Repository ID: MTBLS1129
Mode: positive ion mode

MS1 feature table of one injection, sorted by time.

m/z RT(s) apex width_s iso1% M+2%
112.049 24 6.7e3 1 - -
620.697 24 6.7e3 2 24 -
192.159 24 1.5e4 2 - -
279.096 24 8.3e3 4 - -
166.086 24 8.3e3 2 - -
139.051 24 5.5e3 3 - -
198.183 24 3.2e4 39 12 -
204.380 24 1.3e4 1 - -
145.048 24 9.7e3 2 - -
197.173 24 9.4e3 10 - -
141.000 25 7.4e3 4 - -
131.929 25 5.8e3 9 - -
161.981 25 5.2e3 4 - -
172.956 25 6.8e3 9 - -
204.996 25 6.6e3 8 - -
193.930 25 5.6e3 9 - -
136.930 26 1.6e4 9 - -
265.023 26 1.5e4 10 - -
177.957 26 6.8e4 8 - -
236.073 27 2.3e4 6 - -
218.151 27 9.4e3 9 - -
156.041 27 7.4e3 6 - -
169.036 27 5.1e3 5 - -
130.525 27 5.4e3 8 - -
195.967 27 1.3e4 9 - -
218.983 28 8.9e3 3 - -
167.011 28 5.6e3 4 - -
353.093 29 9.5e3 9 26 -
215.092 30 5.8e3 9 - -
118.122 30 5.2e3 2 - -
142.975 30 8.6e3 7 - -
159.968 30 7.1e3 3 - -
160.985 30 5.2e3 4 - -
128.950 31 1.7e4 8 - -
110.008 31 2.2e4 8 15 19
279.095 31 6.0e4 1 - -
316.055 31 3.7e4 2 - -
88.952 31 2.9e4 2 - -
77.038 31 1.6e4 1 - -
194.153 31 1.3e4 3 - -
88.021 31 1.2e4 1 - -
151.035 31 7.5e3 6 - -
280.093 31 5.4e3 2 - -
152.055 32 3.2e4 2 - -
174.038 32 1.6e4 1 - -
160.131 32 1.3e4 2 - -
167.012 32 7.7e3 8 - -
202.035 32 7.5e3 3 - -
434.115 32 1.2e4 2 34 -
657.233 32 1.2e4 2 26 -
196.985 32 1.0e4 2 - -
851.263 32 6.6e3 1 30 -
113.033 33 4.4e4 1 - -
139.048 33 1.8e4 2 - -
484.114 33 1.1e4 2 - -
112.048 33 1.0e4 2 - -
186.112 33 7.8e3 2 - -
274.090 33 7.6e3 2 - -
515.147 33 6.5e3 2 - -
368.989 33 6.0e3 2 - -
189.120 33 5.4e3 2 - -
192.157 33 1.0e4 2 - -
237.027 33 3.7e4 2 - -
201.005 33 3.2e4 2 - -
110.008 33 3.1e4 81 - -
170.010 33 2.6e4 3 6 -
203.046 33 1.9e4 3 - -
265.020 33 1.9e4 2 25 -
309.048 33 1.7e4 2 11 -
119.017 33 1.5e4 2 - -
391.118 33 1.0e4 2 30 -
173.009 33 8.0e3 2 - -
743.283 33 7.7e3 2 30 -
154.033 33 7.6e3 3 - -
166.084 33 5.6e3 2 - -
113.962 34 3.5e4 154 - -
188.021 34 2.9e4 3 - -
152.000 34 2.9e4 2 6 -
110.974 34 2.3e4 3 - -
226.958 34 2.0e4 4 - -
136.022 34 1.8e4 3 - -
297.011 34 1.3e4 2 - -
278.051 34 1.2e4 2 - -
252.985 34 1.0e4 3 - -
206.030 34 7.6e3 3 - -
316.985 34 6.7e3 3 - -
218.148 34 6.6e3 2 - -
315.022 34 6.4e3 3 - -
596.171 34 6.4e3 3 50 -
146.994 34 5.2e3 3 - -
346.994 34 2.2e4 2 10 -
145.047 34 9.0e3 2 - -
393.000 34 8.3e3 3 - -
204.378 34 6.7e3 1 - -
183.006 34 6.1e3 2 13 -
191.980 34 5.6e3 3 - -
174.001 34 5.4e3 2 - -
459.011 34 5.1e3 2 - -
134.116 34 2.1e4 2 - -
158.503 34 8.2e3 3 - -
167.508 34 6.6e3 3 - -
365.004 34 6.1e3 2 - -
302.969 34 1.2e4 3 10 -
150.056 35 4.5e4 2 - -
324.042 35 5.5e3 2 16 -
193.001 36 1.5e4 5 - -
119.033 36 3.8e4 3 - -
137.317 36 3.1e4 2 - -
237.986 36 1.4e4 2 - -
205.018 36 1.1e4 3 - -
295.063 36 9.7e3 3 - -
272.963 36 9.2e3 3 - -
160.027 36 9.0e3 2 - -
117.517 36 7.6e3 3 - -
357.036 36 5.9e3 2 - -
374.025 36 5.2e3 2 - -
258.943 36 7.0e3 5 - -
128.950 38 1.9e4 202 - -
229.152 39 6.7e3 3 - -
282.119 40 2.2e4 3 12 -
150.077 40 7.1e3 3 - -
158.151 41 2.7e4 3 10 -
136.012 41 1.4e4 3 - -
236.992 41 2.4e4 3 - -
130.048 41 1.4e4 4 - -
255.006 42 6.2e3 8 - -
261.054 42 9.9e3 3 - -
248.146 44 1.3e4 7 - -
281.082 44 8.5e3 4 - -
281.086 44 8.8e3 4 - -
218.148 44 8.1e3 11 - -
165.044 44 6.0e3 12 - -
195.962 45 6.8e3 26 - -
273.955 45 9.2e3 4 - -
154.989 45 7.3e3 150 - -
202.177 46 6.5e4 5 11 -
130.965 46 1.5e4 85 - -
156.041 46 6.0e3 4 - -
141.958 46 3.2e4 81 - -
218.151 46 8.2e3 7 - -
203.032 47 6.5e3 5 - -
206.045 47 7.6e3 5 11 -
273.951 48 9.1e3 3 - -
118.120 48 6.5e3 16 - -
218.974 48 5.6e3 9 - -
205.116 49 8.1e3 3 - -
347.037 49 5.8e3 7 - -
262.090 49 5.3e3 3 - -
203.005 50 1.4e4 4 - -
181.023 50 6.5e3 4 - -
261.057 50 2.3e4 6 - -
162.527 50 9.5e3 6 - -
113.032 50 1.8e4 6 - -
346.018 50 6.1e3 6 - -
329.027 51 5.2e4 5 12 -
171.533 51 1.5e4 6 - -
313.049 51 8.7e3 6 29 18
269.160 51 6.9e3 2 18 -
204.060 52 7.2e3 3 - -
119.047 52 6.6e4 4 7 -
147.041 52 5.6e4 4 9 1
266.030 52 2.5e4 3 - -
95.047 52 2.3e4 5 7 -
283.020 52 7.8e3 5 - -
218.151 52 7.1e3 3 - -
121.062 52 5.2e3 4 - -
91.052 52 1.9e4 4 8 -
317.993 52 5.8e3 4 14 -
220.023 53 5.7e3 4 - -
279.092 55 8.9e3 43 19 -
189.005 55 6.1e3 3 - -
132.100 55 1.8e4 3 9 -
216.053 55 1.7e4 3 9 -
86.094 56 1.5e4 3 7 -
273.955 56 9.2e3 2 - -
248.146 56 1.2e4 8 - -
218.148 58 7.9e3 12 - -
290.944 58 6.3e3 18 - -
257.975 58 5.3e3 19 - -
214.915 58 2.6e4 20 - -
273.951 58 1.1e4 11 - -
176.036 58 8.9e3 4 - -
219.132 59 9.2e3 3 - -
132.100 60 6.0e4 3 6 -
432.234 60 6.5e3 3 23 -
216.053 61 5.0e4 2 - -
86.096 61 2.8e4 2 6 -
301.141 61 9.7e3 2 - -
347.147 61 9.6e3 3 - -
234.062 61 8.2e3 4 - -
319.152 61 7.5e3 3 - -
300.004 61 7.1e3 4 - -
275.090 61 6.1e3 4 - -
200.074 61 5.9e3 4 24 -
399.108 61 5.3e3 3 - -
215.921 61 3.9e4 1 - -
88.953 61 3.1e4 1 - -
77.038 61 1.9e4 1 - -
198.939 61 1.5e4 2 - -
220.875 61 1.1e4 2 - -
231.908 61 9.4e3 7 - -
307.084 63 2.4e4 4 24 -
326.056 63 8.9e3 4 32 -
257.979 64 5.7e3 3 - -
220.023 65 5.8e3 19 - -
257.975 67 6.2e3 5 27 -
158.960 67 7.7e3 32 - -
257.979 68 6.3e3 4 - -
273.955 69 1.2e4 7 - -
311.124 69 6.2e3 5 - -
272.933 71 5.1e3 15 - -
158.026 74 2.6e4 215 - -
185.022 74 6.3e3 37 - -
139.986 74 5.5e3 45 - -
269.106 75 9.3e3 5 14 -
136.061 75 2.8e4 5 7 -
273.951 75 1.2e4 3 - -
290.086 76 1.8e4 5 - -
185.113 76 6.0e3 4 - -
218.974 76 5.1e3 13 - -
231.904 76 5.3e3 6 - -
257.975 77 6.9e3 10 - -
272.933 77 5.3e3 8 - -
165.045 77 7.2e3 169 - -
261.143 77 5.3e3 4 - -
218.142 78 3.1e4 5 10 -
185.022 79 6.6e3 3 - -
255.943 80 9.0e3 38 - -
185.115 80 6.3e3 6 - -
159.968 81 1.1e4 77 - -
236.070 83 3.2e4 48 - -
273.955 83 1.3e4 22 - -
257.975 84 6.9e3 8 - -
231.907 87 5.6e3 7 - -
322.053 88 9.1e3 7 - -
308.046 88 8.1e3 8 - -
284.099 88 1.6e4 6 - -
306.081 89 2.9e4 6 - -
220.999 89 1.4e4 7 - -
261.143 89 8.9e3 4 - -
574.161 89 8.1e3 4 26 -
371.049 89 7.6e3 6 - -
309.042 89 5.9e3 8 - -
353.038 89 1.9e4 7 16 -
159.027 90 1.3e4 6 - -
119.034 90 5.7e3 6 - -
272.936 90 5.2e3 3 - -
241.980 91 3.6e4 2 - -
316.054 91 3.5e4 1 - -
88.952 91 2.5e4 1 - -
285.102 91 1.5e4 2 - -
140.999 91 1.5e4 78 - -
77.038 91 1.5e4 2 - -
198.940 91 1.4e4 1 - -
318.880 91 1.2e4 1 - -
188.919 91 1.1e4 2 - -
88.021 91 9.5e3 1 - -
220.875 91 8.8e3 2 - -
231.908 91 8.6e3 19 - -
368.848 91 5.6e3 3 - -
214.088 92 7.3e4 210 - -
298.041 92 8.3e3 60 - -
272.933 93 5.3e3 7 - -
269.113 94 5.7e3 4 - -
273.951 96 1.2e4 3 - -
273.955 99 1.3e4 5 - -
298.041 100 8.1e3 22 - -
177.952 101 7.9e3 70 - -
273.951 101 1.3e4 3 - -
215.092 101 7.9e3 127 - -
203.034 102 9.8e3 52 - -
290.944 102 9.6e3 52 - -
158.960 102 7.3e3 145 - -
220.023 103 7.5e3 32 - -
272.933 103 5.2e3 10 - -
273.955 103 1.4e4 12 - -
128.018 104 2.3e4 78 - -
160.986 104 1.5e4 153 - -
79.018 104 7.2e3 52 - -
187.055 104 6.8e3 52 - -
257.975 105 7.9e3 25 - -
118.122 105 1.0e4 50 - -
262.163 106 2.0e4 4 12 -
134.116 106 1.3e4 9 9 -
137.044 107 1.5e4 5 - -
275.073 107 9.6e3 3 - -
291.051 107 6.0e3 2 - -
123.052 107 1.0e4 3 - -
217.152 108 8.0e3 3 - -
657.233 109 5.4e3 7 - -
439.177 109 5.3e3 3 18 -
257.979 110 6.8e3 3 - -
167.011 110 1.1e4 52 - -
255.944 111 1.0e4 28 - -
399.187 112 6.1e3 2 - -
346.033 112 1.2e4 2 - -
279.092 112 7.0e3 17 - -
355.040 112 1.1e4 2 - -
327.058 112 9.9e3 2 24 -
542.067 112 9.6e3 2 - -
136.061 112 8.7e3 3 - -
112.049 112 8.5e3 2 - -
630.084 112 5.7e3 2 25 -
653.106 112 5.5e3 2 28 -
293.112 112 5.2e3 3 - -
355.036 113 1.1e4 3 - -
413.201 113 9.8e3 3 22 -
354.026 113 6.6e3 3 28 -
153.039 113 1.0e4 2 - -
550.119 113 6.7e3 2 - -
254.161 114 5.3e3 2 - -
263.068 114 1.5e4 4 14 8
267.133 114 1.1e4 3 - -
267.029 114 1.4e4 3 - -
333.991 114 1.0e4 3 - -
234.059 114 6.9e3 2 - -
250.038 114 4.9e4 2 10 -
95.049 114 4.4e4 2 6 -
118.064 114 3.9e4 2 - -
120.336 114 3.5e4 2 - -
149.058 114 2.8e4 2 11 -
369.110 114 2.1e4 2 - -
102.045 114 1.9e4 2 - -
91.054 114 1.7e4 2 - -
119.071 114 1.2e4 2 - -
93.068 114 9.2e3 2 15 -
77.038 114 8.4e3 2 - -
302.000 114 8.2e3 3 - -
245.058 114 5.7e3 3 - -
120.870 114 5.3e3 1 - -
572.133 115 5.4e3 2 - -
281.113 115 1.2e4 2 - -
152.056 115 1.6e4 2 - -
589.139 115 8.1e3 2 - -
306.049 116 1.0e4 2 22 -
112.050 116 9.3e3 2 - -
462.101 116 8.6e3 2 - -
573.144 116 8.3e3 2 22 -
336.069 116 1.9e4 2 15 9
367.147 116 1.7e4 2 20 -
244.165 116 9.6e3 2 - -
617.202 116 7.2e3 1 - -
357.246 116 7.0e3 2 - -
240.102 118 1.3e4 2 17 -
250.093 118 1.1e4 2 - -
218.148 118 6.1e3 2 - -
262.083 118 6.0e3 2 - -
298.040 118 5.8e3 1 - -
488.235 118 2.0e4 2 20 -
263.593 118 6.5e3 2 - -
346.962 118 5.7e3 2 45 -
347.212 118 5.3e3 3 - -
305.085 119 1.2e4 2 - -
574.126 119 6.5e3 2 - -
257.979 119 6.1e3 4 - -
370.204 120 5.5e3 2 63 -
364.873 120 5.9e4 2 57 -
546.806 120 1.1e4 2 63 -
469.888 120 8.3e3 2 66 -
377.521 120 6.3e3 2 65 -
241.980 121 3.7e4 3 - -
173.131 121 3.3e4 2 - -
88.953 121 2.6e4 2 - -
198.940 121 1.7e4 1 - -
188.919 121 1.3e4 1 - -
318.878 121 1.2e4 2 - -
88.022 121 1.2e4 2 - -
100.112 121 8.9e3 1 - -
350.833 121 8.5e3 2 - -
77.038 121 8.0e3 1 - -
280.095 121 6.7e3 2 - -
176.554 121 5.6e3 187 - -
381.700 121 5.2e3 2 - -
453.926 121 5.1e3 2 72 -
219.135 122 3.1e4 2 10 -
340.695 122 1.1e4 2 30 -
340.947 122 7.3e3 2 - -
348.103 122 1.6e4 2 17 -
218.151 122 6.1e3 7 - -
218.974 123 5.1e3 27 - -
376.173 123 1.4e4 2 - -
659.794 123 9.0e3 3 61 -
452.850 124 5.5e3 2 71 -
243.133 124 1.2e4 2 - -
295.129 124 3.1e4 2 13 -
360.201 125 1.9e4 3 56 -
257.975 125 6.9e3 5 22 -
235.128 125 6.2e3 1 - -
202.013 125 5.2e3 111 - -
272.933 125 6.2e3 21 - -
172.309 126 2.9e4 2 - -
316.185 126 6.4e3 3 - -
281.147 126 1.4e4 4 13 -
239.966 126 5.3e3 10 - -
220.117 127 1.7e4 2 9 -
195.122 127 1.6e4 2 - -
233.077 127 1.2e4 2 - -
203.139 127 1.0e4 2 - -
217.369 127 9.4e3 1 - -
117.037 127 6.0e3 2 - -
